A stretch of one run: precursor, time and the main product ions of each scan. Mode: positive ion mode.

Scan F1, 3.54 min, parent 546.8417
mass=89.061;height=999
mass=102.068;height=202
mass=133.087;height=678
mass=144.078;height=157
mass=145.935;height=92
mass=155.095;height=95
mass=165.112;height=90
mass=166.091;height=370
mass=175.095;height=119
mass=177.113;height=708
mass=188.105;height=137
mass=199.121;height=196
mass=210.116;height=290
mass=221.137;height=443
mass=222.139;height=84
mass=232.129;height=151
mass=254.143;height=124
mass=276.154;height=90
mass=353.216;height=80
mass=391.194;height=95
mass=545.287;height=828
mass=546.843;height=162

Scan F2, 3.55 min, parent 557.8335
mass=87.047;height=225
mass=89.060;height=863
mass=90.060;height=190
mass=117.090;height=199
mass=133.085;height=585
mass=144.078;height=313
mass=166.091;height=468
mass=177.112;height=670
mass=180.109;height=164
mass=188.099;height=193
mass=210.117;height=155
mass=221.138;height=234
mass=232.130;height=474
mass=243.126;height=180
mass=254.144;height=474
mass=295.686;height=155
mass=298.181;height=152
mass=547.352;height=307
mass=548.356;height=171
mass=549.317;height=477
mass=549.827;height=275
mass=557.830;height=999

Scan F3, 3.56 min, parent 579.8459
mass=89.061;height=480
mass=90.064;height=147
mass=133.085;height=723
mass=164.107;height=174
mass=166.093;height=256
mass=177.113;height=234
mass=180.103;height=144
mass=188.103;height=281
mass=210.117;height=194
mass=232.131;height=236
mass=240.119;height=216
mass=254.143;height=333
mass=276.152;height=239
mass=349.189;height=169
mass=549.825;height=152
mass=563.274;height=176
mass=571.334;height=778
mass=571.836;height=606
mass=572.344;height=318
mass=577.375;height=166
mass=578.304;height=440
mass=579.847;height=999

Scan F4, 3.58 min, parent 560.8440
mass=87.042;height=175
mass=89.061;height=616
mass=102.069;height=294
mass=111.070;height=83
mass=124.077;height=109
mass=133.085;height=999
mass=146.090;height=99
mass=155.098;height=105
mass=176.107;height=79
mass=177.112;height=743
mass=191.112;height=81
mass=199.124;height=286
mass=221.139;height=479
mass=281.112;height=89
mass=287.686;height=97
mass=378.166;height=93
mass=412.460;height=95
mass=450.782;height=79
mass=505.317;height=89
mass=506.661;height=79
mass=525.289;height=79
mass=527.797;height=81

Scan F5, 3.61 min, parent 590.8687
mass=80.054;height=215
mass=89.060;height=836
mass=103.037;height=98
mass=122.070;height=100
mass=124.082;height=159
mass=133.085;height=817
mass=144.078;height=132
mass=155.098;height=135
mass=166.093;height=152
mass=177.114;height=358
mass=188.104;height=176
mass=189.091;height=89
mass=210.116;height=132
mass=221.135;height=402
mass=232.130;height=221
mass=295.697;height=204
mass=320.181;height=135
mass=331.168;height=115
mass=540.200;height=87
mass=579.343;height=100
mass=589.315;height=999
mass=590.864;height=106

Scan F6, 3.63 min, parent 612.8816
mass=89.060;height=931
mass=133.085;height=999
mass=134.086;height=98
mass=144.077;height=113
mass=155.093;height=94
mass=177.112;height=443
mass=180.101;height=96
mass=199.125;height=195
mass=210.116;height=186
mass=221.136;height=351
mass=232.129;height=233
mass=265.164;height=218
mass=277.094;height=88
mass=303.173;height=122
mass=343.166;height=103
mass=463.251;height=92
mass=582.359;height=92
mass=609.859;height=109
mass=610.302;height=90
mass=610.340;height=90
mass=611.324;height=806
mass=612.883;height=210

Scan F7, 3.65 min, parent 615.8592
mass=80.055;height=136
mass=89.061;height=999
mass=133.086;height=716
mass=144.074;height=211
mass=177.064;height=136
mass=177.110;height=501
mass=188.109;height=249
mass=210.118;height=276
mass=219.120;height=143
mass=227.123;height=153
mass=245.937;height=286
mass=254.145;height=235
mass=265.167;height=225
mass=283.175;height=157
mass=539.149;height=147
mass=558.024;height=245
mass=612.342;height=140
mass=612.836;height=201
mass=613.379;height=242
mass=613.890;height=170
mass=614.344;height=143
mass=615.855;height=160

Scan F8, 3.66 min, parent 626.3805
mass=89.059;height=208
mass=124.083;height=58
mass=133.087;height=245
mass=155.100;height=97
mass=177.113;height=141
mass=199.126;height=106
mass=221.141;height=108
mass=243.150;height=69
mass=477.004;height=46
mass=540.001;height=41
mass=541.013;height=50
mass=615.359;height=46
mass=615.857;height=53
mass=623.031;height=999
mass=623.867;height=70
mass=624.034;height=357
mass=624.379;height=70

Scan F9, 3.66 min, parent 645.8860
mass=87.046;height=125
mass=89.060;height=771
mass=133.083;height=562
mass=144.074;height=245
mass=166.072;height=96
mass=177.105;height=140
mass=188.100;height=157
mass=199.123;height=115
mass=218.100;height=152
mass=281.060;height=103
mass=430.901;height=118
mass=444.180;height=108
mass=573.125;height=96
mass=634.893;height=150
mass=635.404;height=201
mass=635.904;height=96
mass=637.372;height=295
mass=637.865;height=312
mass=643.284;height=106
mass=643.412;height=621
mass=643.893;height=169
mass=645.884;height=999

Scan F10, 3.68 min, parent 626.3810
mass=89.059;height=133
mass=133.085;height=290
mass=177.114;height=247
mass=178.120;height=48
mass=199.126;height=130
mass=221.144;height=60
mass=225.935;height=49
mass=243.154;height=76
mass=245.939;height=93
mass=247.933;height=67
mass=265.163;height=80
mass=288.937;height=60
mass=292.927;height=57
mass=309.191;height=70
mass=331.951;height=81
mass=332.957;height=78
mass=456.994;height=49
mass=541.009;height=67
mass=622.027;height=86
mass=623.036;height=999
mass=623.882;height=58
mass=624.031;height=370

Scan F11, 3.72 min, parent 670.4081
mass=87.046;height=160
mass=89.060;height=533
mass=124.080;height=104
mass=133.088;height=999
mass=146.090;height=135
mass=175.089;height=112
mass=177.113;height=564
mass=221.140;height=399
mass=265.148;height=109
mass=265.175;height=166
mass=276.117;height=107
mass=312.089;height=115
mass=364.013;height=121
mass=480.155;height=129
mass=505.286;height=104
mass=648.415;height=118
mass=653.171;height=118
mass=660.396;height=104
mass=663.913;height=168
mass=666.383;height=104
mass=667.894;height=152
mass=668.401;height=247

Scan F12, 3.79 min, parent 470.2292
mass=110.070;height=49
mass=133.085;height=72
mass=156.077;height=178
mass=215.128;height=51
mass=345.144;height=762
mass=346.148;height=144
mass=422.302;height=75
mass=468.309;height=999
mass=470.226;height=308

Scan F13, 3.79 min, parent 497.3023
mass=87.046;height=122
mass=89.061;height=776
mass=102.068;height=202
mass=124.078;height=117
mass=125.095;height=101
mass=133.086;height=581
mass=146.092;height=119
mass=155.103;height=161
mass=166.094;height=109
mass=171.098;height=103
mass=177.110;height=321
mass=188.102;height=146
mass=199.124;height=87
mass=210.115;height=194
mass=215.128;height=999
mass=216.134;height=122
mass=259.152;height=93
mass=301.075;height=97
mass=303.107;height=80
mass=479.283;height=128
mass=481.279;height=87
mass=495.284;height=120

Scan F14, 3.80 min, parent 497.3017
mass=80.056;height=112
mass=89.060;height=304
mass=102.069;height=83
mass=133.087;height=413
mass=146.091;height=102
mass=155.101;height=131
mass=166.090;height=116
mass=177.111;height=224
mass=188.104;height=50
mass=215.128;height=999
mass=216.047;height=55
mass=216.132;height=267
mass=221.136;height=141
mass=241.934;height=71
mass=259.152;height=71
mass=283.145;height=75
mass=303.180;height=63
mass=347.205;height=94
mass=437.216;height=54
mass=479.286;height=163
mass=480.293;height=54
mass=481.302;height=61

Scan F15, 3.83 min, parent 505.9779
mass=89.058;height=532
mass=102.068;height=493
mass=131.073;height=218
mass=133.087;height=999
mass=146.094;height=195
mass=162.070;height=115
mass=164.107;height=189
mass=177.112;height=483
mass=210.115;height=115
mass=212.070;height=109
mass=219.121;height=122
mass=221.140;height=291
mass=232.095;height=118
mass=243.144;height=125
mass=265.165;height=150
mass=290.109;height=112
mass=309.190;height=138
mass=327.199;height=157
mass=337.076;height=118
mass=441.198;height=125
mass=487.269;height=115
mass=503.238;height=112

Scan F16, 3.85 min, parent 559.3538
mass=133.086;height=57
mass=215.129;height=999
mass=216.132;height=78
mass=259.155;height=69
mass=303.182;height=139
mass=523.310;height=109
mass=541.319;height=110
mass=542.319;height=48
mass=559.348;height=120

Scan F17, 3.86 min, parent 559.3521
mass=89.056;height=108
mass=125.096;height=67
mass=133.088;height=92
mass=177.116;height=44
mass=197.117;height=46
mass=215.128;height=999
mass=216.128;height=87
mass=259.154;height=146
mass=303.182;height=104
mass=304.185;height=56
mass=347.207;height=69
mass=391.237;height=46
mass=479.282;height=48
mass=523.312;height=192
mass=524.315;height=42
mass=541.325;height=191
mass=542.327;height=55
mass=557.310;height=98
mass=557.643;height=79
mass=559.352;height=102

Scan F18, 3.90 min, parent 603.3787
mass=89.059;height=151
mass=125.100;height=60
mass=126.106;height=41
mass=133.087;height=126
mass=164.070;height=56
mass=177.111;height=48
mass=180.103;height=78
mass=215.129;height=999
mass=216.129;height=80
mass=255.148;height=44
mass=259.154;height=180
mass=303.178;height=173
mass=304.183;height=46
mass=347.214;height=58
mass=391.232;height=46
mass=419.217;height=46
mass=567.338;height=167
mass=568.331;height=48
mass=585.349;height=248
mass=586.350;height=59
mass=603.379;height=282

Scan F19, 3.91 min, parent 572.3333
mass=89.060;height=558
mass=115.077;height=147
mass=124.081;height=408
mass=133.086;height=999
mass=144.078;height=284
mass=146.095;height=200
mass=153.078;height=134
mass=166.091;height=371
mass=175.096;height=210
mass=177.114;height=962
mass=181.060;height=170
mass=185.117;height=170
mass=188.100;height=124
mass=190.121;height=284
mass=199.129;height=154
mass=215.127;height=358
mass=257.826;height=130
mass=298.203;height=140
mass=353.234;height=170
mass=413.760;height=150
mass=569.261;height=134
mass=570.667;height=184

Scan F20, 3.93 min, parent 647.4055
mass=89.060;height=64
mass=133.088;height=83
mass=177.112;height=47
mass=197.117;height=89
mass=215.128;height=999
mass=216.132;height=100
mass=259.152;height=110
mass=303.179;height=126
mass=347.204;height=47
mass=463.246;height=44
mass=611.367;height=131
mass=612.374;height=43
mass=629.362;height=93
mass=630.382;height=45
mass=647.408;height=173

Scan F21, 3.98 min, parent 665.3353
mass=216.134;height=97
mass=228.980;height=89
mass=311.212;height=77
mass=349.951;height=94
mass=354.196;height=82
mass=365.682;height=99
mass=371.184;height=128
mass=398.217;height=77
mass=447.070;height=84
mass=464.173;height=77
mass=500.973;height=77
mass=511.293;height=97
mass=512.710;height=94
mass=581.025;height=138
mass=587.856;height=118
mass=591.276;height=80
mass=607.335;height=84
mass=643.402;height=123
mass=651.693;height=99
mass=653.758;height=89
mass=657.359;height=97
mass=665.333;height=999

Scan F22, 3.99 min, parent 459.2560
mass=102.068;height=102
mass=199.121;height=64
mass=210.998;height=55
mass=241.132;height=73
mass=263.938;height=55
mass=269.101;height=53
mass=271.242;height=55
mass=272.081;height=68
mass=276.086;height=70
mass=276.159;height=70
mass=284.964;height=55
mass=288.154;height=56
mass=299.086;height=55
mass=332.101;height=58
mass=334.144;height=77
mass=371.241;height=60
mass=394.473;height=62
mass=399.149;height=66
mass=419.243;height=75
mass=456.755;height=56
mass=457.330;height=68
mass=459.257;height=999

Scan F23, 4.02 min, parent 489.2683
mass=89.059;height=224
mass=102.066;height=82
mass=111.075;height=84
mass=133.087;height=313
mass=146.094;height=112
mass=155.097;height=114
mass=175.084;height=96
mass=177.111;height=203
mass=180.102;height=70
mass=199.128;height=152
mass=222.047;height=98
mass=237.135;height=86
mass=263.212;height=114
mass=349.170;height=72
mass=359.783;height=77
mass=362.988;height=77
mass=376.212;height=98
mass=387.183;height=79
mass=403.654;height=84
mass=412.663;height=89
mass=456.249;height=84
mass=489.268;height=999

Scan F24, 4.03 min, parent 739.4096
mass=89.061;height=21
mass=130.069;height=27
mass=215.131;height=50
mass=259.152;height=27
mass=276.842;height=19
mass=297.143;height=19
mass=411.213;height=23
mass=472.170;height=25
mass=594.728;height=19
mass=599.986;height=26
mass=645.017;height=22
mass=648.276;height=30
mass=655.605;height=20
mass=681.304;height=31
mass=688.172;height=20
mass=689.031;height=23
mass=702.710;height=19
mass=734.350;height=20
mass=735.469;height=48
mass=736.443;height=41
mass=737.375;height=31
mass=739.414;height=999

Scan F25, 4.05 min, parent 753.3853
mass=124.080;height=666
mass=146.098;height=635
mass=149.011;height=444
mass=181.963;height=904
mass=212.138;height=587
mass=223.046;height=492
mass=315.181;height=555
mass=333.172;height=460
mass=343.167;height=999
mass=416.166;height=539
mass=475.163;height=523
mass=531.132;height=523
mass=566.435;height=539
mass=579.181;height=523
mass=586.244;height=460
mass=629.800;height=714
mass=663.856;height=507
mass=675.416;height=460
mass=681.011;height=539
mass=689.677;height=571
mass=750.928;height=444
mass=751.205;height=745

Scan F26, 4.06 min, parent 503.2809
mass=89.061;height=102
mass=133.081;height=27
mass=177.115;height=28
mass=182.082;height=30
mass=189.176;height=29
mass=200.141;height=45
mass=293.088;height=31
mass=321.258;height=29
mass=345.086;height=34
mass=347.184;height=27
mass=355.169;height=35
mass=359.197;height=29
mass=361.207;height=40
mass=371.168;height=29
mass=379.114;height=35
mass=425.426;height=31
mass=447.069;height=29
mass=467.198;height=32
mass=486.309;height=37
mass=499.776;height=30
mass=500.779;height=30
mass=503.284;height=999

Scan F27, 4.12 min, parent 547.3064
mass=89.061;height=118
mass=102.073;height=48
mass=163.109;height=51
mass=168.112;height=35
mass=175.096;height=35
mass=199.132;height=62
mass=200.147;height=36
mass=201.102;height=52
mass=221.137;height=40
mass=260.147;height=39
mass=280.825;height=31
mass=330.167;height=37
mass=374.665;height=37
mass=386.095;height=31
mass=390.068;height=31
mass=402.650;height=32
mass=417.937;height=31
mass=536.842;height=31
mass=545.144;height=32
mass=545.308;height=92
mass=545.362;height=44
mass=547.308;height=999

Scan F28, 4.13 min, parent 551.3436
mass=127.114;height=71
mass=133.090;height=99
mass=143.116;height=75
mass=146.094;height=68
mass=177.112;height=111
mass=199.132;height=999
mass=200.128;height=115
mass=200.148;height=153
mass=210.111;height=111
mass=257.089;height=73
mass=269.166;height=71
mass=291.177;height=125
mass=297.159;height=78
mass=303.066;height=71
mass=331.205;height=90
mass=331.226;height=94
mass=419.289;height=73
mass=459.176;height=111
mass=482.056;height=108
mass=548.314;height=205
mass=549.256;height=104
mass=549.312;height=71

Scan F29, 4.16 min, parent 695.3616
mass=162.091;height=50
mass=167.019;height=53
mass=177.118;height=57
mass=192.107;height=59
mass=208.098;height=134
mass=209.101;height=67
mass=245.095;height=45
mass=252.124;height=82
mass=265.129;height=48
mass=280.118;height=999
mass=281.123;height=151
mass=309.181;height=43
mass=343.166;height=208
mass=344.175;height=70
mass=375.243;height=43
mass=387.198;height=89
mass=405.205;height=151
mass=407.229;height=58
mass=427.050;height=43
mass=427.246;height=51
mass=675.332;height=43
mass=680.355;height=44

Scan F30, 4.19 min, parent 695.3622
mass=199.130;height=120
mass=204.127;height=83
mass=250.104;height=105
mass=252.123;height=328
mass=253.122;height=83
mass=280.118;height=999
mass=281.127;height=179
mass=301.156;height=217
mass=343.165;height=349
mass=344.168;height=170
mass=377.209;height=93
mass=405.202;height=266
mass=406.211;height=136
mass=407.217;height=103
mass=425.167;height=90
mass=427.191;height=118
mass=428.189;height=81
mass=439.201;height=90
mass=509.261;height=75
mass=552.261;height=130
mass=591.317;height=142
mass=695.353;height=135

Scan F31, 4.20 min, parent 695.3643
mass=162.089;height=54
mass=199.132;height=105
mass=208.097;height=135
mass=218.080;height=70
mass=252.125;height=309
mass=264.125;height=90
mass=280.118;height=999
mass=301.153;height=232
mass=343.161;height=346
mass=377.204;height=73
mass=387.188;height=170
mass=405.199;height=290
mass=407.219;height=90
mass=427.189;height=102
mass=428.189;height=59
mass=529.214;height=53
mass=552.281;height=110
mass=554.275;height=54
mass=591.317;height=68
mass=603.253;height=64
mass=622.032;height=55
mass=693.413;height=60

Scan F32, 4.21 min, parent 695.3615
mass=199.134;height=415
mass=208.096;height=142
mass=252.126;height=263
mass=280.119;height=999
mass=281.123;height=387
mass=301.156;height=326
mass=343.165;height=454
mass=377.206;height=136
mass=387.193;height=203
mass=407.218;height=122
mass=427.184;height=278
mass=510.220;height=148
mass=511.206;height=146
mass=529.222;height=253
mass=552.266;height=144
mass=591.318;height=194
mass=603.256;height=312
mass=604.246;height=140
mass=679.382;height=211
mass=692.390;height=122
mass=692.436;height=148
mass=695.364;height=223

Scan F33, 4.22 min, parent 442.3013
mass=99.089;height=43
mass=143.107;height=999
mass=164.075;height=40
mass=180.102;height=78
mass=193.131;height=47
mass=425.276;height=125
mass=442.303;height=193

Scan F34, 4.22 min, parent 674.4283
mass=89.063;height=108
mass=133.084;height=199
mass=144.078;height=82
mass=155.111;height=89
mass=199.134;height=999
mass=200.136;height=104
mass=221.139;height=84
mass=253.040;height=87
mass=267.162;height=71
mass=285.185;height=69
mass=301.156;height=71
mass=303.170;height=87
mass=353.223;height=89
mass=357.282;height=115
mass=361.136;height=87
mass=424.004;height=84
mass=470.120;height=76
mass=475.664;height=89
mass=577.074;height=80
mass=639.396;height=201
mass=671.310;height=78
mass=674.423;height=668

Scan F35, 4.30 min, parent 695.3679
mass=155.097;height=63
mass=199.139;height=71
mass=208.096;height=140
mass=211.130;height=49
mass=252.124;height=177
mass=280.119;height=999
mass=281.120;height=162
mass=282.125;height=60
mass=343.164;height=98
mass=405.202;height=175
mass=407.215;height=57
mass=427.190;height=75
mass=457.154;height=49
mass=493.203;height=49
mass=511.210;height=90
mass=547.217;height=54
mass=552.279;height=63
mass=592.314;height=71
mass=603.253;height=127
mass=604.261;height=118
mass=677.356;height=63
mass=693.383;height=151

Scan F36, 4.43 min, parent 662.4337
mass=89.058;height=74
mass=115.964;height=76
mass=131.975;height=82
mass=133.089;height=135
mass=138.090;height=74
mass=143.107;height=999
mass=163.057;height=94
mass=177.111;height=76
mass=187.032;height=105
mass=252.907;height=87
mass=288.167;height=74
mass=301.161;height=163
mass=320.178;height=87
mass=361.050;height=79
mass=373.131;height=79
mass=382.191;height=76
mass=450.295;height=87
mass=513.098;height=76
mass=559.978;height=76
mass=645.395;height=186
mass=659.181;height=140
mass=662.437;height=877

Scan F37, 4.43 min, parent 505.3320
mass=133.088;height=37
mass=177.114;height=53
mass=185.120;height=37
mass=192.062;height=46
mass=204.997;height=40
mass=225.152;height=37
mass=270.162;height=46
mass=296.796;height=46
mass=304.138;height=37
mass=304.168;height=48
mass=313.049;height=40
mass=324.859;height=46
mass=337.207;height=50
mass=343.096;height=43
mass=362.245;height=38
mass=415.502;height=43
mass=428.208;height=38
mass=447.293;height=40
mass=476.517;height=54
mass=478.992;height=38
mass=479.946;height=40
mass=505.334;height=999

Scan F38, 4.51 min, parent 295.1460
mass=102.089;height=79
mass=125.063;height=84
mass=137.060;height=280
mass=138.095;height=56
mass=149.135;height=64
mass=153.094;height=92
mass=160.077;height=66
mass=164.072;height=84
mass=166.086;height=66
mass=167.062;height=66
mass=194.097;height=56
mass=219.094;height=74
mass=220.106;height=69
mass=222.117;height=145
mass=230.110;height=74
mass=235.132;height=217
mass=247.121;height=54
mass=249.009;height=66
mass=259.131;height=54
mass=279.227;height=61
mass=280.121;height=71
mass=295.146;height=999

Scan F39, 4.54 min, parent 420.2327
mass=130.065;height=157
mass=149.013;height=78
mass=166.086;height=143
mass=180.103;height=54
mass=277.135;height=50
mass=280.117;height=57
mass=291.169;height=208
mass=292.177;height=42
mass=295.144;height=999
mass=296.151;height=187
mass=303.169;height=92

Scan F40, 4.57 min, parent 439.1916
mass=119.083;height=50
mass=159.123;height=64
mass=177.128;height=54
mass=192.006;height=51
mass=199.108;height=54
mass=201.047;height=51
mass=227.122;height=45
mass=239.018;height=58
mass=251.159;height=57
mass=267.064;height=50
mass=273.142;height=54
mass=319.152;height=48
mass=370.841;height=48
mass=379.172;height=130
mass=380.179;height=79
mass=386.311;height=83
mass=403.320;height=47
mass=424.293;height=51
mass=437.228;height=57
mass=437.297;height=48
mass=437.334;height=55
mass=439.198;height=999

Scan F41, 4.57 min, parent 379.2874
mass=147.082;height=181
mass=149.056;height=68
mass=151.077;height=198
mass=155.062;height=86
mass=161.060;height=139
mass=163.076;height=142
mass=175.112;height=63
mass=185.096;height=171
mass=189.090;height=115
mass=190.094;height=75
mass=199.147;height=65
mass=203.105;height=121
mass=217.124;height=112
mass=245.190;height=134
mass=273.187;height=140
mass=290.213;height=80
mass=319.155;height=159
mass=343.289;height=83
mass=344.257;height=230
mass=361.287;height=999
mass=362.289;height=260
mass=363.297;height=78

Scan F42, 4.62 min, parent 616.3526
mass=89.061;height=203
mass=207.008;height=272
mass=212.909;height=287
mass=225.929;height=247
mass=227.924;height=193
mass=243.944;height=252
mass=245.934;height=396
mass=246.921;height=307
mass=254.927;height=188
mass=266.935;height=311
mass=286.073;height=999
mass=289.947;height=430
mass=309.956;height=262
mass=331.949;height=406
mass=393.964;height=198
mass=413.971;height=549
mass=475.998;height=326
mass=477.992;height=371
mass=511.281;height=218
mass=539.999;height=213
mass=558.009;height=218
mass=614.328;height=247

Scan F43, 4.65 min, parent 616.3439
mass=186.963;height=246
mass=204.974;height=382
mass=225.932;height=251
mass=227.925;height=455
mass=245.939;height=340
mass=247.936;height=387
mass=248.916;height=549
mass=269.935;height=429
mass=285.953;height=225
mass=286.067;height=968
mass=288.930;height=282
mass=289.943;height=335
mass=343.182;height=246
mass=351.960;height=225
mass=413.978;height=366
mass=415.971;height=235
mass=429.724;height=324
mass=457.982;height=225
mass=476.003;height=272
mass=540.020;height=471
mass=558.004;height=230
mass=616.346;height=999

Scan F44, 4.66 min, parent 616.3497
mass=177.110;height=313
mass=191.955;height=363
mass=212.917;height=278
mass=229.925;height=348
mass=232.925;height=262
mass=243.942;height=308
mass=245.935;height=353
mass=246.919;height=348
mass=265.947;height=343
mass=269.934;height=389
mass=285.951;height=424
mass=286.070;height=999
mass=287.072;height=267
mass=289.948;height=252
mass=290.930;height=242
mass=329.955;height=373
mass=331.956;height=282
mass=351.959;height=247
mass=393.980;height=479
mass=455.987;height=484
mass=613.285;height=267
mass=616.345;height=565

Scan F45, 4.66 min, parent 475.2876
mass=115.057;height=108
mass=121.105;height=132
mass=125.095;height=73
mass=133.092;height=97
mass=169.812;height=75
mass=220.138;height=83
mass=275.033;height=94
mass=288.977;height=83
mass=381.745;height=89
mass=391.005;height=83
mass=406.095;height=75
mass=415.248;height=94
mass=418.236;height=78
mass=429.292;height=75
mass=431.030;height=108
mass=437.207;height=100
mass=448.686;height=105
mass=456.724;height=78
mass=457.348;height=92
mass=473.234;height=94
mass=473.271;height=89
mass=475.290;height=999

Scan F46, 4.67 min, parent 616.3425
mass=212.918;height=239
mass=225.183;height=239
mass=226.916;height=205
mass=228.913;height=188
mass=238.128;height=179
mass=238.967;height=201
mass=243.026;height=273
mass=243.942;height=299
mass=244.922;height=252
mass=246.921;height=260
mass=247.936;height=260
mass=267.943;height=389
mass=286.069;height=999
mass=288.934;height=171
mass=289.942;height=230
mass=309.951;height=192
mass=351.962;height=286
mass=359.135;height=222
mass=476.005;height=213
mass=539.998;height=354
mass=614.306;height=256
mass=616.343;height=982

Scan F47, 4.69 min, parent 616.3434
mass=120.078;height=177
mass=204.975;height=346
mass=225.928;height=177
mass=243.942;height=266
mass=245.938;height=586
mass=247.938;height=320
mass=248.919;height=299
mass=265.944;height=257
mass=267.947;height=173
mass=286.068;height=607
mass=289.939;height=329
mass=311.949;height=190
mass=349.964;height=190
mass=391.977;height=287
mass=393.977;height=282
mass=395.248;height=194
mass=413.982;height=240
mass=455.987;height=266
mass=475.994;height=211
mass=477.988;height=287
mass=558.034;height=202
mass=616.345;height=999

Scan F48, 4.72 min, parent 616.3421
mass=101.061;height=84
mass=146.058;height=134
mass=202.080;height=154
mass=245.937;height=139
mass=247.932;height=90
mass=267.938;height=80
mass=268.068;height=93
mass=269.940;height=70
mass=286.067;height=484
mass=287.072;height=120
mass=287.946;height=137
mass=313.151;height=999
mass=313.270;height=70
mass=314.155;height=211
mass=325.151;height=555
mass=326.159;height=84
mass=393.967;height=165
mass=475.997;height=83
mass=490.229;height=168
mass=540.000;height=265
mass=558.014;height=97
mass=598.331;height=68

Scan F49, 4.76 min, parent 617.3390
mass=202.084;height=777
mass=243.939;height=352
mass=245.938;height=718
mass=246.920;height=349
mass=247.936;height=552
mass=267.944;height=484
mass=286.071;height=718
mass=287.945;height=327
mass=289.942;height=777
mass=309.953;height=325
mass=313.152;height=926
mass=314.154;height=364
mass=325.154;height=713
mass=329.960;height=349
mass=331.955;height=325
mass=393.970;height=645
mass=413.978;height=481
mass=475.997;height=620
mass=540.007;height=999
mass=558.017;height=733
mass=615.310;height=892
mass=617.343;height=684

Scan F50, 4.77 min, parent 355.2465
mass=77.002;height=78
mass=98.969;height=56
mass=110.070;height=100
mass=124.076;height=81
mass=143.053;height=60
mass=157.981;height=72
mass=159.114;height=94
mass=161.123;height=75
mass=215.177;height=85
mass=222.045;height=103
mass=233.967;height=103
mass=260.927;height=60
mass=281.129;height=66
mass=297.175;height=81
mass=308.680;height=88
mass=309.098;height=88
mass=310.162;height=56
mass=319.154;height=78
mass=340.239;height=72
mass=350.781;height=56
mass=353.230;height=78
mass=355.247;height=999

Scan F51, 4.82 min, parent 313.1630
mass=91.053;height=54
mass=109.102;height=56
mass=117.087;height=42
mass=124.041;height=60
mass=125.076;height=62
mass=126.033;height=74
mass=160.086;height=45
mass=162.113;height=45
mass=165.128;height=47
mass=169.117;height=47
mass=179.141;height=65
mass=180.097;height=54
mass=191.181;height=65
mass=223.039;height=63
mass=230.846;height=45
mass=253.048;height=52
mass=254.184;height=52
mass=255.163;height=40
mass=276.205;height=52
mass=297.181;height=51
mass=311.160;height=47
mass=313.166;height=999

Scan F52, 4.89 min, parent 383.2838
mass=171.138;height=999
mass=172.142;height=123
mass=365.256;height=110

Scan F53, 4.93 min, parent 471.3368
mass=171.138;height=999
mass=172.143;height=88
mass=453.305;height=174

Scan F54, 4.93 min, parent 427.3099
mass=171.139;height=999
mass=172.141;height=91
mass=409.280;height=140
mass=410.285;height=60

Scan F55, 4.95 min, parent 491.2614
mass=277.097;height=64
mass=347.090;height=51
mass=489.266;height=999
mass=489.336;height=59
mass=491.263;height=658

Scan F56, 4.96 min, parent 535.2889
mass=133.088;height=16
mass=159.115;height=28
mass=171.138;height=26
mass=200.015;height=21
mass=238.014;height=19
mass=262.979;height=15
mass=277.185;height=16
mass=290.158;height=20
mass=307.178;height=17
mass=325.678;height=18
mass=346.208;height=21
mass=377.315;height=15
mass=439.269;height=23
mass=440.274;height=21
mass=459.166;height=21
mass=464.225;height=15
mass=470.082;height=16
mass=483.120;height=16
mass=489.278;height=19
mass=532.757;height=21
mass=533.297;height=230
mass=535.289;height=999

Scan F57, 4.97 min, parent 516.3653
mass=89.060;height=48
mass=133.087;height=47
mass=171.138;height=999
mass=172.142;height=101
mass=497.332;height=159
mass=498.333;height=46
mass=514.358;height=187

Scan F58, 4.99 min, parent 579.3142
mass=171.136;height=134
mass=225.005;height=41
mass=290.683;height=37
mass=373.142;height=42
mass=518.751;height=36
mass=535.270;height=61
mass=577.316;height=878
mass=579.317;height=999

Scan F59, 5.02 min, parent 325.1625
mass=81.070;height=96
mass=83.088;height=25
mass=123.118;height=343
mass=124.120;height=17
mass=130.910;height=36
mass=131.072;height=18
mass=132.097;height=22
mass=140.067;height=15
mass=159.081;height=19
mass=165.062;height=19
mass=182.790;height=47
mass=191.078;height=31
mass=205.118;height=24
mass=231.017;height=15
mass=243.154;height=22
mass=249.234;height=14
mass=256.231;height=18
mass=265.139;height=112
mass=266.138;height=25
mass=283.169;height=15
mass=323.182;height=135
mass=325.166;height=999

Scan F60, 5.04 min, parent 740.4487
mass=171.138;height=20
mass=172.141;height=15
mass=595.332;height=25
mass=736.502;height=14
mass=740.448;height=999

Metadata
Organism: Homo sapiens
MS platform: maXis
Study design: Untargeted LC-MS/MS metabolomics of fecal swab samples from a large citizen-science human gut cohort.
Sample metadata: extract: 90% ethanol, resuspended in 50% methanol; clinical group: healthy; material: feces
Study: AmericanGut3K dataset
